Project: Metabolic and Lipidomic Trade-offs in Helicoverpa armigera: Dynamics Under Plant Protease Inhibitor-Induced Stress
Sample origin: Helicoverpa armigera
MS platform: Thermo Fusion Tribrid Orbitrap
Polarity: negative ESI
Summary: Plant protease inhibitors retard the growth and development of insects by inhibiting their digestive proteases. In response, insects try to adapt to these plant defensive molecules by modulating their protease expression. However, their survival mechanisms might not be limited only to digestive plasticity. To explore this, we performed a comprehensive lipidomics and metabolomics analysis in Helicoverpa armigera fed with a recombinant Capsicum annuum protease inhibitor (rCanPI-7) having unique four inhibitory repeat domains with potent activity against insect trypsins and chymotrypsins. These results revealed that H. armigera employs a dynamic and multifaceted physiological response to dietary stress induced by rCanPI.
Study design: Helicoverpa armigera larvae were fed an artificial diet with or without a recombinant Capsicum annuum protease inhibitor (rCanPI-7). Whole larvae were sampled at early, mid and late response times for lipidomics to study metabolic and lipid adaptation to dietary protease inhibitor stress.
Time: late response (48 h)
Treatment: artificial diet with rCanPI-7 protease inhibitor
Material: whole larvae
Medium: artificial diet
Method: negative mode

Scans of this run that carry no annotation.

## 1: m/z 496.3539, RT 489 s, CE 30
strong (>30%): 496.350
medium (5-30%): 98.955
weak (<5%): 96.960 367.923 187.864

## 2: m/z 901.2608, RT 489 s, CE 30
strong (>30%): 493.336 561.325
medium (5-30%): 112.985 461.860 608.387 266.258 530.410 247.023 384.466 299.258 79.052

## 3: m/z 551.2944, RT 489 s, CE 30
strong (>30%): 493.336
medium (5-30%): 551.294 505.346 406.242 80.939
weak (<5%): 307.151 398.365 438.532 336.325 294.834 219.104 85.022 224.033

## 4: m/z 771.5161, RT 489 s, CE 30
strong (>30%): 703.525 148.830
medium (5-30%): 148.839 423.286 148.848 148.856 148.823 145.061 148.806 148.814 348.134 298.237 455.979 178.803 104.905 148.863

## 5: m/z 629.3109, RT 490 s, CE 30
strong (>30%): 493.336
weak (<5%): 561.323

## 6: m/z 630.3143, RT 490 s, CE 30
strong (>30%): 494.339
medium (5-30%): 493.335
weak (<5%): 562.324 619.643 166.003 274.054 198.910 408.010 400.655 380.295 104.055 79.098

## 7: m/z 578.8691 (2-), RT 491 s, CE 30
strong (>30%): 238.931 173.488 102.957 493.335 306.919
medium (5-30%): 170.944 112.985 248.960 87.706 625.832 857.209 438.725 192.892 324.774 177.913 187.320 230.152 143.155 96.511 84.950 136.535 79.060 124.814 90.811

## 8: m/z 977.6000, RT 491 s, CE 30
strong (>30%): 655.422 148.834 437.254 148.816 148.822 148.846 148.840
medium (5-30%): 148.828 148.810 501.831 573.267 823.844 197.102 97.877 181.794 820.278 516.310 637.056 212.756 345.387 154.955 596.817 203.152 121.871 204.087 98.044

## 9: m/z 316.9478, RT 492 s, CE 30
strong (>30%): 112.985

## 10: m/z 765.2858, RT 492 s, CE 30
strong (>30%): 493.336
medium (5-30%): 561.322
weak (<5%): 406.690 339.829 523.803 167.212 107.983 162.204

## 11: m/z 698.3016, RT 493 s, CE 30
strong (>30%): 494.339
medium (5-30%): 493.336
weak (<5%): 209.777 223.837 218.799 108.974 118.932 235.966 222.004 79.937 126.012

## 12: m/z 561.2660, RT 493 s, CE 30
strong (>30%): 493.336
medium (5-30%): 311.295 561.266 481.309
weak (<5%): 148.834 96.960

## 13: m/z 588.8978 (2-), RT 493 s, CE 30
strong (>30%): 248.961 112.985 180.973
medium (5-30%): 316.947 173.492 173.483
weak (<5%): 405.475 173.393 746.221 401.099 651.075 228.287 140.745 88.220 135.633 165.719

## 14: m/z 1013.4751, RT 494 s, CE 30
strong (>30%): 945.487 152.995 591.209
medium (5-30%): 301.025 441.466 853.366 513.668 136.953 132.053 143.989

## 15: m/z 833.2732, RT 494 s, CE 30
strong (>30%): 493.336
medium (5-30%): 561.322 112.985 75.023 293.234 757.538 628.248
weak (<5%): 126.083

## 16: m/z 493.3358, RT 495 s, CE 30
strong (>30%): 493.336
medium (5-30%): 96.960

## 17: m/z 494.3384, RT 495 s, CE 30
strong (>30%): 494.339
medium (5-30%): 96.960
weak (<5%): 173.490

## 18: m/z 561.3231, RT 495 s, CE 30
strong (>30%): 493.336
medium (5-30%): 311.296
weak (<5%): 481.309 96.960

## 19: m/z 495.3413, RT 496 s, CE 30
strong (>30%): 495.345
medium (5-30%): 96.960 98.956
weak (<5%): 97.960 344.856 78.957 165.076 97.964 111.100 97.991

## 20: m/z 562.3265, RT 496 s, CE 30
strong (>30%): 494.339
medium (5-30%): 312.299 311.296
weak (<5%): 493.335 482.312 96.960

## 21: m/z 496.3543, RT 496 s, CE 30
strong (>30%): 496.351
medium (5-30%): 148.833 148.824 148.842 148.817 98.956 148.849
weak (<5%): 148.808 96.960 148.857 406.266 373.931 327.288 405.237 106.001

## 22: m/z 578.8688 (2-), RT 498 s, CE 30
strong (>30%): 238.932 102.957 306.919 173.485
medium (5-30%): 493.336 170.944 248.960 112.985 180.973 833.716 356.788 248.432 264.203 85.701 87.865 274.665 346.534 123.682
weak (<5%): 310.542 214.152 454.910 108.675 265.949 278.956

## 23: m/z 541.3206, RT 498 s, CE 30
strong (>30%): 541.320 325.311
weak (<5%): 79.957 529.237 418.419 376.024 185.896 106.147 280.958 173.882

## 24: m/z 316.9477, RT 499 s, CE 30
strong (>30%): 112.985

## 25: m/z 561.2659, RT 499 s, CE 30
strong (>30%): 493.336
medium (5-30%): 311.296 561.266 481.309
weak (<5%): 96.960

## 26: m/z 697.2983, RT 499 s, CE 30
strong (>30%): 493.336
weak (<5%): 561.324 493.294 687.938 530.407 300.126 347.748 539.115 300.283

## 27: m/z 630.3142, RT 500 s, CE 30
strong (>30%): 494.339
medium (5-30%): 148.830 493.337 193.155 107.099

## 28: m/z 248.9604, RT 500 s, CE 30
strong (>30%): 112.985
weak (<5%): 150.977 76.069

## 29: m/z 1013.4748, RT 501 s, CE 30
strong (>30%): 945.484 152.996 591.212 279.233
medium (5-30%): 683.261 665.246 569.368 927.494 999.615 78.959 78.098 516.159

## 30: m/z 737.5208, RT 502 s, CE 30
strong (>30%): 148.832 473.274 148.820 148.826 148.839 148.844 148.814 455.266
medium (5-30%): 148.850 295.227 281.249 246.044 519.719 457.285 284.137 112.067 95.915 85.026
